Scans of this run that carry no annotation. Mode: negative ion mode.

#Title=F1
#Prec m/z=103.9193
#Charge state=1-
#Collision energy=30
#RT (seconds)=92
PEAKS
(103.919,999)
(87.924,28)
(77.589,23)
(86.473,21)
(55.074,21)
END

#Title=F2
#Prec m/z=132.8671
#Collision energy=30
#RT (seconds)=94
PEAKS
(132.867,999)
(96.969,142)
(71.013,62)
(103.920,54)
(88.039,48)
(115.003,37)
END

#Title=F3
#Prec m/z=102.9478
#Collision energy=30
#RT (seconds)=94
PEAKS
(87.924,999)
(57.033,197)
(59.013,175)
END

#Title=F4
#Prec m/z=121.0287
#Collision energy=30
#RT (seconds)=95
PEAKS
(121.029,999)
(93.033,73)
(69.794,32)
(68.642,28)
(56.629,27)
(58.468,26)
(85.730,25)
(62.855,25)
END

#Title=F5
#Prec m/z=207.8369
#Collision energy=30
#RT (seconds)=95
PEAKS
(103.919,999)
(127.870,863)
(87.924,850)
(61.987,818)
(162.839,593)
(159.860,511)
(125.873,444)
(162.983,312)
(163.847,304)
(157.863,255)
(118.992,254)
(104.927,224)
(163.929,109)
(75.002,98)
END

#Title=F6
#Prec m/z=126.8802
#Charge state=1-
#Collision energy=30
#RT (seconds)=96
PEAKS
(126.880,999)
(83.049,63)
(115.860,49)
(51.071,43)
(87.995,39)
END

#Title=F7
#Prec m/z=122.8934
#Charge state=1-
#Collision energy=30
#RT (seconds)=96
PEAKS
(122.893,999)
(78.997,637)
(95.013,272)
(94.992,158)
(87.924,145)
(105.935,71)
(70.998,65)
(60.085,58)
END

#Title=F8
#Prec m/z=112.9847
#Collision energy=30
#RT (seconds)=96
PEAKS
(68.995,999)
END

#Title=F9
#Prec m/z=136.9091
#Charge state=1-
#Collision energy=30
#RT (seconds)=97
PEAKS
(92.919,999)
(93.034,171)
(108.021,44)
(87.924,43)
END

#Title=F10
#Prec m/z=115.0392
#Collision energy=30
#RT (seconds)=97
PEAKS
(71.049,999)
(115.039,367)
(59.012,118)
(102.988,115)
(97.028,73)
(71.013,69)
END

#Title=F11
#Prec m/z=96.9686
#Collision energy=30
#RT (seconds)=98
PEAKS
(78.958,999)
(79.956,56)
END

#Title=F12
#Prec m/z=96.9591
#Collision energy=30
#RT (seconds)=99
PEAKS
(96.959,999)
(78.958,945)
(79.956,47)
END

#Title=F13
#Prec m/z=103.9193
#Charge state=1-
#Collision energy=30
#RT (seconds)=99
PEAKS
(103.919,999)
(87.924,51)
(70.537,26)
(54.313,21)
(59.013,21)
END

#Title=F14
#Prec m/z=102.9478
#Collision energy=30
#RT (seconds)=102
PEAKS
(87.924,999)
(57.033,195)
(59.012,189)
(97.862,124)
END

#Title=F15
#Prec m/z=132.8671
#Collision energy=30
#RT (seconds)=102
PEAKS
(132.867,999)
(96.969,135)
(88.039,69)
(71.013,53)
(115.003,40)
(103.920,28)
(77.902,28)
(62.953,25)
(70.886,23)
END

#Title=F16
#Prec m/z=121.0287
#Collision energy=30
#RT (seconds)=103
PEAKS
(121.029,999)
(93.033,72)
(61.987,39)
(59.990,30)
END

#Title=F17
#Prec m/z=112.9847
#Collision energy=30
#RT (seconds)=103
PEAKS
(68.995,999)
END

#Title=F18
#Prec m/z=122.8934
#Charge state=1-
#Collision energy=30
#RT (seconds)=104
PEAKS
(122.893,999)
(78.997,738)
(87.924,466)
(94.992,238)
(95.013,222)
(105.935,108)
(64.056,80)
END

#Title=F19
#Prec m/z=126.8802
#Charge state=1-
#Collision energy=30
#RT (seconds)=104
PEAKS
(126.880,999)
(111.867,48)
(83.049,44)
(111.115,42)
(55.052,37)
(74.007,37)
END

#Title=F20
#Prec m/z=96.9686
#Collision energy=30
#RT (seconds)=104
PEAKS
(78.958,999)
(79.956,62)
END

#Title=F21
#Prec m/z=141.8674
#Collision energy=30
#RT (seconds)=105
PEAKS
(141.868,999)
(123.901,388)
(130.903,44)
(70.920,43)
END

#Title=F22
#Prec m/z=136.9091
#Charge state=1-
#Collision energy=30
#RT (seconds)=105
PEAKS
(92.919,999)
(93.034,211)
END

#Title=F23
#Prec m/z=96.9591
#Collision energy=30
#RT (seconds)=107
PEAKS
(96.959,999)
(78.958,844)
(79.956,50)
END

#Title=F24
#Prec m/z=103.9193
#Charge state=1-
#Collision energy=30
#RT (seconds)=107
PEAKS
(103.919,999)
(87.924,40)
(61.987,32)
(53.652,18)
(57.356,16)
END

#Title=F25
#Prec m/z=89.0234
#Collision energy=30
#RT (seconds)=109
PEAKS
(89.023,999)
(71.013,35)
(73.926,22)
(59.013,21)
END

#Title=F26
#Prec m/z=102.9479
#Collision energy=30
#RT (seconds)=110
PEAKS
(87.924,999)
(59.013,279)
(57.034,173)
(61.934,141)
END

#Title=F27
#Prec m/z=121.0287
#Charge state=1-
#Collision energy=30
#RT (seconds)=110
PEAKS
(121.029,999)
(93.034,201)
(80.547,35)
(63.312,32)
(91.281,32)
END

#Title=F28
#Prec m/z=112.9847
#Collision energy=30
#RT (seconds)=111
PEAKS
(68.995,999)
END

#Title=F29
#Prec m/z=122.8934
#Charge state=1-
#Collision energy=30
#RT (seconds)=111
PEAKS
(122.893,999)
(78.997,844)
(87.924,517)
(94.992,410)
(95.013,229)
END

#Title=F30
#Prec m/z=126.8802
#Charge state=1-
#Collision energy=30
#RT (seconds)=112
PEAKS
(126.880,999)
(83.049,87)
(73.221,55)
(101.939,50)
END

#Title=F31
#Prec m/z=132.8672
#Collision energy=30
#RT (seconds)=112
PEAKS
(132.867,999)
(115.003,98)
(96.969,89)
(71.012,35)
(88.039,33)
(98.028,23)
END

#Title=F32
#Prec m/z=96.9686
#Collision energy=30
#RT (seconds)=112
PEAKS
(78.958,999)
(79.956,68)
END

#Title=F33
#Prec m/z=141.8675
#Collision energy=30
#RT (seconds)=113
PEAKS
(141.868,999)
(123.901,397)
(87.124,77)
(118.087,53)
(62.028,52)
END

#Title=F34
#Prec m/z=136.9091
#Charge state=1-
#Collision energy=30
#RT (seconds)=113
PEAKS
(92.919,999)
(93.034,249)
END

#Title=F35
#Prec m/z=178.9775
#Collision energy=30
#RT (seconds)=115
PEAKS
(134.987,999)
(90.997,681)
(178.978,110)
END

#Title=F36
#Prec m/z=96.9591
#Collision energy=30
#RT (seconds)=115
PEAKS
(96.959,999)
(78.958,754)
(79.956,60)
END

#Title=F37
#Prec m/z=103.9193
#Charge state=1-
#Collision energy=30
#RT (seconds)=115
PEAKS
(103.919,999)
(87.924,96)
(61.987,28)
(76.006,23)
(59.013,22)
END

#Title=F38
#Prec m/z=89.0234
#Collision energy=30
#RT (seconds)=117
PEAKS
(89.023,999)
(71.013,30)
(87.008,23)
(67.211,19)
(84.698,18)
(77.645,18)
END

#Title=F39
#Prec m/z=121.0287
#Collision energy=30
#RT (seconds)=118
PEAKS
(121.029,999)
(93.034,141)
(61.987,37)
(92.120,32)
END

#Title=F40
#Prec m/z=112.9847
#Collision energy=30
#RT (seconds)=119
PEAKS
(68.995,999)
END

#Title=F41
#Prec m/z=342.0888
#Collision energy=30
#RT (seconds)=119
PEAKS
(134.046,999)
(103.919,133)
(87.924,133)
(102.922,76)
(164.963,51)
(122.894,40)
END

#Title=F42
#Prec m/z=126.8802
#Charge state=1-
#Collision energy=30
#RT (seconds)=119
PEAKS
(126.880,999)
(83.049,67)
(81.933,60)
(75.076,51)
END

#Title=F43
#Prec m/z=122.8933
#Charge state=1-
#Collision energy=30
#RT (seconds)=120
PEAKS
(122.893,999)
(78.997,665)
(94.992,169)
(87.924,126)
(95.012,120)
(94.980,69)
(96.031,66)
END

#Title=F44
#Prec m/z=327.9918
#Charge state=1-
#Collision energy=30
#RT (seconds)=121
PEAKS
(127.966,999)
(327.992,669)
(173.972,589)
(181.006,380)
(198.033,270)
(72.008,200)
(162.056,106)
(164.960,86)
(116.049,71)
(61.987,70)
(233.966,65)
(125.015,60)
(243.992,60)
(286.984,52)
END

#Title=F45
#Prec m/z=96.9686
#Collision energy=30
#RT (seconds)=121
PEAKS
(78.958,999)
(79.956,75)
END

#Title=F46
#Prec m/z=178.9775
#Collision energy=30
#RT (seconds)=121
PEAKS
(134.987,999)
(90.997,743)
(178.978,106)
END

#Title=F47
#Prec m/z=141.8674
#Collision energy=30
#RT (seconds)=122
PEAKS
(141.868,999)
(123.901,430)
(75.959,42)
(95.887,39)
(50.979,34)
END

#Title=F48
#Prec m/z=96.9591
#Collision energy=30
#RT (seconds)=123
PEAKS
(96.959,999)
(78.958,742)
(79.956,48)
END

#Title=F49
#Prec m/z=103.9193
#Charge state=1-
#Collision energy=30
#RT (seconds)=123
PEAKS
(103.919,999)
(87.924,36)
(92.628,25)
(97.000,23)
(71.867,21)
(93.400,21)
END

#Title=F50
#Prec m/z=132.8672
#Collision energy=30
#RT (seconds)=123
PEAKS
(132.867,999)
(96.969,30)
(116.980,20)
(71.013,20)
(88.889,19)
(121.926,18)
(54.001,18)
(53.907,15)
END

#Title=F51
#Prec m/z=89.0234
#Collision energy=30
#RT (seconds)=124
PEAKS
(89.023,999)
(71.012,43)
(87.008,30)
(83.902,24)
(82.111,23)
(78.888,23)
(59.012,21)
(62.904,19)
END

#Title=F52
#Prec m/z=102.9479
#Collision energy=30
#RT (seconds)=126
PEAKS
(87.924,999)
(72.522,108)
(95.831,106)
(69.285,96)
(55.216,93)
(53.143,84)
(53.757,77)
END

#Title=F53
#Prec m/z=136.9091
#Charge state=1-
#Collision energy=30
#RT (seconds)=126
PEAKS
(92.919,999)
(93.034,258)
END

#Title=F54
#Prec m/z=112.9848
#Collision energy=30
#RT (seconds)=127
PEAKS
(68.995,999)
END

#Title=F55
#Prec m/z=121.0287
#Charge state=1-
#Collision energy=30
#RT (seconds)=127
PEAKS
(121.029,999)
(93.033,61)
(71.909,34)
(61.987,30)
END

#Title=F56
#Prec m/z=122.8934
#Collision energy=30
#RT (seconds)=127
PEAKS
(122.894,999)
(78.997,975)
(95.013,267)
(87.924,238)
(94.992,237)
END

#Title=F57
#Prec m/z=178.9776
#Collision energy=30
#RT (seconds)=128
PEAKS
(134.987,999)
(90.997,682)
(178.978,107)
(104.927,42)
END

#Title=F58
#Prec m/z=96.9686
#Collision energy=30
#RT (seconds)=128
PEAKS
(78.958,999)
(79.956,76)
END

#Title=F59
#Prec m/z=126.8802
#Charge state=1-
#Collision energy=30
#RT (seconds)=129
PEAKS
(126.880,999)
(83.049,68)
(75.469,62)
(67.496,62)
(74.611,60)
(65.914,50)
END

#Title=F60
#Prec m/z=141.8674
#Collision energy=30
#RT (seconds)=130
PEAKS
(141.867,999)
(123.902,339)
(69.997,52)
END

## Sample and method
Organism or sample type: Homo sapiens
Acquired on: Thermo Q Exactive Orbitrap
Material: cultured cells
Strain: 5637 bladder cancer cell line
Method: negative mode, reversed phase
Time: 24 h
This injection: sample source: T24 cells; treatment: Hypoxia plus glucose restriction
Title: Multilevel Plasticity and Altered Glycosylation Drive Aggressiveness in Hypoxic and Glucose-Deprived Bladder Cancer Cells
